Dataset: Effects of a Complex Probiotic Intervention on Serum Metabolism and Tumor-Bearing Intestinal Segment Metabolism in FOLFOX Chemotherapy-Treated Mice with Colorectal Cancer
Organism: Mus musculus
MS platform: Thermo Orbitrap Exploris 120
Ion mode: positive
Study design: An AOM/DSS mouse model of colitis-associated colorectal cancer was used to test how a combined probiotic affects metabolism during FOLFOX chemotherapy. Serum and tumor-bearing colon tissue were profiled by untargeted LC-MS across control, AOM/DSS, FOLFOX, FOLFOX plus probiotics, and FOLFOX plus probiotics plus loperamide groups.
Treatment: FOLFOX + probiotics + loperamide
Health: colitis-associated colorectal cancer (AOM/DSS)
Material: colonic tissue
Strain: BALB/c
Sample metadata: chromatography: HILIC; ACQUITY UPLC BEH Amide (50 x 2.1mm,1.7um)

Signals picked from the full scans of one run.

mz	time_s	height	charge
743.095	66	5.6e5	-
79.452	66	5.5e5	-
737.990	66	4.0e5	-
204.097	66	3.9e5	-
730.002	66	3.9e5	-
204.086	67	1.9e6	1
236.113	67	1.7e6	1
222.097	67	1.0e6	1
288.289	67	1.0e6	1
267.058	67	3.1e5	-
177.043	67	2.3e6	-
113.034	67	1.9e6	1
245.076	67	1.8e6	1
342.044	67	1.1e6	-
262.103	67	4.1e5	-
344.041	67	3.1e5	-
723.052	67	2.8e5	-
315.106	67	2.4e5	-
450.048	67	2.3e5	-
675.094	67	2.2e5	-
340.047	68	3.0e6	-
285.047	68	2.4e6	-
707.076	68	2.3e6	1
179.040	68	2.2e6	-
336.053	68	1.7e6	-
287.044	68	1.6e6	-
283.050	68	1.5e6	-
721.055	68	1.2e6	-
446.053	68	1.0e6	1
79.230	68	9.8e5	-
444.056	68	9.3e5	1
552.060	68	8.9e5	-
79.008	68	8.3e5	-
499.057	68	8.2e5	-
79.452	68	7.6e5	-
553.058	68	7.6e5	-
181.037	68	7.4e5	-
554.057	68	7.3e5	1
660.063	68	6.9e5	-
658.066	68	6.6e5	-
497.060	68	6.5e5	-
391.053	68	6.2e5	-
501.054	68	6.1e5	-
874.073	68	6.0e5	1
873.074	68	5.8e5	-
393.050	68	5.6e5	-
605.063	68	5.3e5	1
551.061	68	4.9e5	-
872.076	68	4.5e5	-
78.786	68	4.2e5	-
79.674	68	4.2e5	-
550.062	68	3.8e5	-
871.077	68	3.7e5	-
442.059	68	3.7e5	-
656.069	68	3.5e5	-
503.051	68	3.2e5	-
609.057	68	2.9e5	-
389.056	68	2.8e5	-
603.066	68	2.7e5	1
821.070	68	2.6e5	-
870.079	68	2.4e5	-
495.063	68	2.3e5	-
286.103	69	6.9e5	-
289.041	69	5.1e5	-
154.061	69	5.1e5	-
662.061	69	4.7e5	-
664.058	69	2.6e5	-
232.044	69	2.2e5	-
674.095	69	2.2e5	-
395.047	69	2.8e5	-
257.113	71	2.8e5	-
210.134	72	9.4e5	-
235.108	72	5.7e5	-
361.991	72	5.1e5	-
218.081	72	4.7e5	-
174.185	72	2.9e5	-
377.965	72	2.3e5	-
1192.092	73	8.2e5	-
1198.082	73	6.0e5	-
1190.095	73	5.8e5	-
768.591	73	4.1e5	-
795.609	73	3.9e5	-
168.051	73	3.8e5	-
819.073	73	3.3e5	-
1188.096	73	3.3e5	-
1195.085	73	2.7e5	-
496.420	73	2.6e5	1
823.067	73	2.3e5	-
650.438	73	2.2e5	-
115.063	73	6.1e5	-
200.078	73	4.6e5	-
110.035	73	4.4e5	-
178.072	73	4.4e5	-
181.009	73	4.3e5	-
160.024	73	3.2e5	-
792.591	73	2.5e5	-
227.970	74	6.2e5	-
540.447	74	3.2e5	-
160.061	74	3.0e5	-
251.101	74	2.8e5	-
467.069	74	2.3e5	-
119.035	75	1.8e6	1
1194.090	75	1.1e6	-
311.040	75	9.8e5	1
154.073	75	7.0e5	-
409.122	75	5.1e5	-
227.125	75	3.3e5	-
838.630	75	3.2e5	-
567.143	75	2.9e5	-
570.457	75	2.9e5	-
404.142	75	6.7e5	1
196.984	75	4.0e5	-
175.999	75	2.7e5	-
157.076	75	2.3e5	-
299.305	75	2.3e5	-
348.035	75	2.3e5	-
1196.086	76	9.3e5	-
243.944	77	4.6e5	-
137.069	79	4.0e5	-
211.996	79	3.4e5	-
416.977	79	2.5e5	-
180.032	79	2.5e6	-
258.108	80	1.5e6	1
375.144	80	1.4e6	-
261.088	80	1.2e6	-
277.062	80	1.2e6	-
733.996	80	1.0e6	-
735.993	80	9.5e5	-
741.099	80	9.2e5	-
731.999	80	8.6e5	-
743.095	80	7.4e5	-
112.050	80	7.3e5	-
739.101	80	6.5e5	-
737.990	80	6.0e5	-
299.044	80	4.8e5	-
720.019	80	4.6e5	-
718.022	80	4.5e5	-
745.092	80	4.2e5	-
220.096	80	3.4e5	-
716.025	80	3.4e5	-
730.002	80	3.3e5	-
737.103	80	3.2e5	-
201.087	80	2.7e5	-
740.086	80	2.4e5	-
183.101	80	2.4e5	-
146.060	80	2.3e5	-
331.205	81	1.1e6	1
768.552	81	1.1e6	-
748.528	81	9.8e5	1
750.542	81	7.3e5	1
394.147	81	6.8e5	1
256.069	81	5.7e5	-
218.113	81	5.5e5	-
240.096	81	5.5e5	-
248.124	81	4.5e5	-
212.957	81	4.4e5	-
508.436	81	4.1e5	1
792.551	81	4.1e5	-
393.225	81	3.9e5	-
510.452	81	3.7e5	-
824.555	81	3.6e5	-
225.171	81	3.0e5	-
251.996	81	2.6e5	-
770.604	81	2.6e5	1
326.215	81	2.4e5	-
702.541	81	2.2e5	-
279.170	81	1.8e6	1
724.527	81	1.2e6	1
343.295	81	1.0e6	1
196.983	81	8.4e5	-
181.009	81	7.5e5	-
752.558	81	6.2e5	1
804.551	81	5.2e5	-
371.167	81	4.1e5	-
774.542	81	3.9e5	1
218.081	81	3.6e5	-
484.436	81	3.5e5	1
833.587	81	3.5e5	-
558.319	81	3.2e5	-
766.536	81	3.2e5	-
156.984	81	2.9e5	-
241.129	81	2.8e5	-
296.064	81	2.7e5	-
331.030	81	2.7e5	-
822.538	81	2.5e5	1
770.512	81	2.3e5	-
270.106	81	2.2e5	-
139.050	82	1.5e6	-
504.404	82	1.2e6	1
341.243	82	5.1e5	-
223.094	82	3.1e5	-
121.040	82	2.7e5	-
170.092	82	2.7e5	-
506.420	82	2.6e5	-
830.566	82	2.5e5	-
482.421	83	1.8e6	1
652.337	83	1.8e6	1
231.058	83	1.0e6	-
674.319	83	4.0e5	1
533.325	83	2.7e6	1
554.255	83	5.1e5	1
516.299	83	4.8e5	1
538.281	83	4.8e5	1
480.277	83	4.4e5	-
561.357	83	3.9e5	-
416.300	83	3.1e5	-
498.288	83	2.8e5	-
352.165	83	2.3e5	-
258.145	84	2.1e6	1
554.287	84	8.8e5	1
502.389	84	2.9e5	-
776.557	84	2.9e5	1
552.269	84	2.5e5	-
530.287	85	2.0e6	1
480.405	85	1.7e6	1
296.100	85	6.7e5	-
128.143	85	5.7e5	-
330.112	85	4.4e5	-
280.127	85	4.2e5	-
531.312	85	3.8e5	-
409.198	85	3.7e5	-
226.082	85	9.9e5	-
110.071	85	6.2e5	-
99.055	85	5.0e5	-
162.058	85	4.5e5	-
86.060	85	4.3e5	-
805.554	85	2.9e5	-
275.075	86	1.4e6	1
478.390	86	8.3e5	1
253.093	86	6.2e5	-
127.123	86	4.5e5	-
227.139	86	3.5e5	-
297.126	86	3.0e5	-
150.055	86	2.2e5	-
508.303	87	7.4e5	1
832.583	87	6.5e5	-
337.085	87	4.8e5	1
257.124	87	4.1e5	-
793.555	87	2.5e5	-
472.342	87	2.3e6	1
334.100	88	9.3e5	-
74.060	88	5.0e5	-
156.040	88	4.3e5	-
236.018	88	3.6e5	-
848.556	88	3.3e5	-
190.050	88	3.1e5	-
757.557	88	3.0e5	-
317.189	88	2.4e5	-
474.358	89	7.2e5	1
796.525	89	5.5e5	1
361.991	89	5.4e5	-
820.525	89	4.8e5	1
772.525	89	3.9e5	-
204.086	89	3.8e5	-
244.079	89	3.5e5	-
289.150	89	3.5e5	-
220.044	89	3.4e5	-
622.408	89	3.0e5	1
346.018	89	2.9e5	-
260.053	89	2.5e5	-
377.965	89	2.4e5	-
75.055	89	2.3e5	-
83.060	89	2.6e6	-
442.389	89	9.2e5	1
780.551	89	6.6e5	-
317.153	89	3.2e5	-
506.287	89	2.8e5	-
203.015	89	2.3e5	-
369.116	89	2.3e5	-
323.069	89	2.2e5	-
440.373	90	7.2e5	-
365.134	90	5.6e5	-
798.540	90	5.5e5	1
122.081	90	4.8e5	-
764.522	90	4.6e5	1
470.326	91	8.2e5	1
302.088	91	7.5e5	-
756.552	91	5.6e5	-
790.537	91	3.1e5	1
80.948	91	3.0e5	-
450.358	91	2.8e6	1
164.057	91	1.0e6	1
112.896	91	3.9e5	-
113.046	91	3.3e5	-
105.066	91	3.0e5	-
96.922	92	4.5e5	-
271.092	93	1.0e6	-
516.300	93	2.7e5	-
265.154	93	9.1e5	1
162.066	93	7.9e5	-
446.326	93	7.7e5	1
533.325	93	7.2e5	-
133.072	93	4.8e5	-
155.054	93	4.6e5	-
428.403	93	4.3e5	-
480.276	93	3.7e5	-
376.189	93	2.7e5	-
538.280	93	2.6e5	-
554.254	93	2.3e5	-
141.999	94	1.5e6	-
400.369	94	7.0e5	-
412.341	94	3.8e5	-
171.055	94	2.9e5	-
421.247	94	2.8e5	-
594.376	94	2.6e5	-
136.062	95	1.2e6	-
263.142	95	1.0e6	-
126.102	95	2.5e5	-
336.101	95	2.3e6	1
196.083	95	4.7e5	-
807.636	96	1.4e6	1
422.326	96	6.4e5	1
219.076	96	4.3e5	-
318.181	96	3.8e5	-
186.112	96	3.3e5	-
112.058	96	3.3e5	-
229.060	96	3.2e5	-
334.112	96	3.1e5	-
245.034	96	3.0e5	-
139.914	96	2.3e5	-
356.262	96	2.2e5	-
210.079	96	2.2e5	-
293.059	97	2.2e6	1
225.090	97	2.1e6	1
180.088	97	1.1e6	-
350.086	97	6.3e5	-
182.048	97	5.9e5	-
311.069	97	3.2e5	-
244.129	97	3.1e5	-
86.096	97	2.7e5	-
108.055	97	2.9e6	-
833.650	97	1.9e6	1
835.665	97	1.6e6	1
849.624	97	1.4e6	1
851.639	97	1.1e6	1
90.186	97	9.5e5	-
244.191	97	5.6e5	-
304.075	97	4.9e5	-
90.410	98	5.6e5	-
805.621	98	5.4e5	1
831.634	98	3.6e5	1
90.521	98	2.7e5	-
386.326	99	1.8e6	1
799.668	99	8.6e5	1
227.114	99	8.0e5	-
335.127	99	5.5e5	-
90.297	99	4.6e5	-
184.003	99	4.3e5	-
440.337	99	4.0e5	-
90.055	99	3.8e5	-
394.295	99	3.7e5	-
847.608	99	2.8e5	1
708.597	99	2.2e5	-
408.214	99	2.2e5	-
464.386	99	9.1e5	1
396.311	99	6.1e5	1
380.185	99	4.5e5	-
823.606	99	3.1e5	-
129.102	99	3.1e5	-
326.138	99	3.1e5	-
821.591	99	2.7e5	1
107.967	99	2.7e5	-
118.032	100	1.3e6	-
336.070	100	8.1e5	-
781.622	100	7.2e5	1
744.551	100	5.2e5	-
320.097	100	4.6e5	-
797.655	100	3.8e5	1
258.160	100	2.9e5	-
797.587	100	2.2e5	-
140.002	101	2.7e6	1
257.099	101	1.6e6	1
358.295	101	1.0e6	1
259.103	101	1.0e6	-
392.279	101	9.4e5	1
183.061	101	9.0e5	-
273.073	101	8.1e5	-
115.086	101	7.4e5	-
779.605	101	5.0e5	1
252.144	101	4.3e5	-
795.574	101	3.2e5	1
382.295	101	2.4e5	-
81.290	101	1.8e6	-
370.295	101	1.7e6	1
126.066	101	1.3e6	-
217.107	101	1.1e6	-
242.113	101	8.4e5	-
235.117	101	6.2e5	-
280.175	101	6.1e5	-
130.159	101	4.5e5	-
88.076	101	3.9e5	-
356.279	101	2.7e5	-
84.181	101	2.5e5	-
415.291	101	2.5e5	-
751.574	102	1.4e6	1
77.951	102	1.3e6	-
767.545	102	1.2e6	-
173.081	102	7.8e5	-
436.355	102	7.2e5	1
745.623	102	7.0e5	-
